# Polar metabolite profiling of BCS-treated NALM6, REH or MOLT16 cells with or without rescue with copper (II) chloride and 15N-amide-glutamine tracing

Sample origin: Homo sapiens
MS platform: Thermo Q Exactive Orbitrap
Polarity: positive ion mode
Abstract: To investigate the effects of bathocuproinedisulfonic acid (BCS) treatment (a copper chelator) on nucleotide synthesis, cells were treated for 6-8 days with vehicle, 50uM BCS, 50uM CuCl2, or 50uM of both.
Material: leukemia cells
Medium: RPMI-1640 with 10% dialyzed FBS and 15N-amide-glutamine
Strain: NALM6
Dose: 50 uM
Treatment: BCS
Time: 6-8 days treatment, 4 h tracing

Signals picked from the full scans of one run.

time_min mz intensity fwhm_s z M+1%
4.08 157.061 2.3e5 54 - -
4.11 157.097 2.8e5 35 - -
4.11 411.943 2.6e5 63 - -
4.11 172.142 1.3e5 90 - -
4.11 90.108 1.2e5 19 - -
4.11 232.119 1.1e5 6 - -
4.11 216.124 1.0e5 7 - -
4.11 209.103 9.9e4 6 - -
4.11 142.061 9.3e4 17 - -
4.11 450.973 9.2e4 25 - -
4.11 225.069 9.2e4 46 - -
4.11 90.547 8.9e4 33 - -
4.11 152.118 7.9e4 22 - -
4.11 262.200 7.9e4 17 - -
4.11 242.175 7.8e4 39 - -
4.11 173.056 7.4e4 25 - -
4.11 137.059 7.0e4 15 - -
4.11 157.134 6.9e4 12 - -
4.13 164.144 8.5e4 52 - -
4.13 87.055 8.1e4 17 - -
4.15 297.134 8.7e4 46 - -
4.18 130.050 3.8e5 23 - -
4.18 112.039 2.0e5 31 - -
4.20 303.070 1.7e5 33 - -
4.20 187.072 1.1e5 19 - -
4.20 210.134 9.7e4 25 - -
4.20 260.076 8.9e4 52 - -
4.23 79.029 7.4e4 17 - -
4.25 445.729 7.5e4 15 - -
4.28 144.085 3.4e5 23 - -
4.28 447.013 7.6e4 19 - -
4.30 217.082 2.3e5 19 - -
4.30 279.092 9.4e4 68 - -
4.32 775.598 7.1e4 15 - -
4.35 109.076 1.2e5 35 - -
4.35 218.103 9.6e4 13 - -
4.35 184.108 8.7e4 10 - -
4.35 778.966 7.2e4 7 - -
4.35 536.167 6.9e4 12 - -
4.35 191.129 6.7e4 15 - -
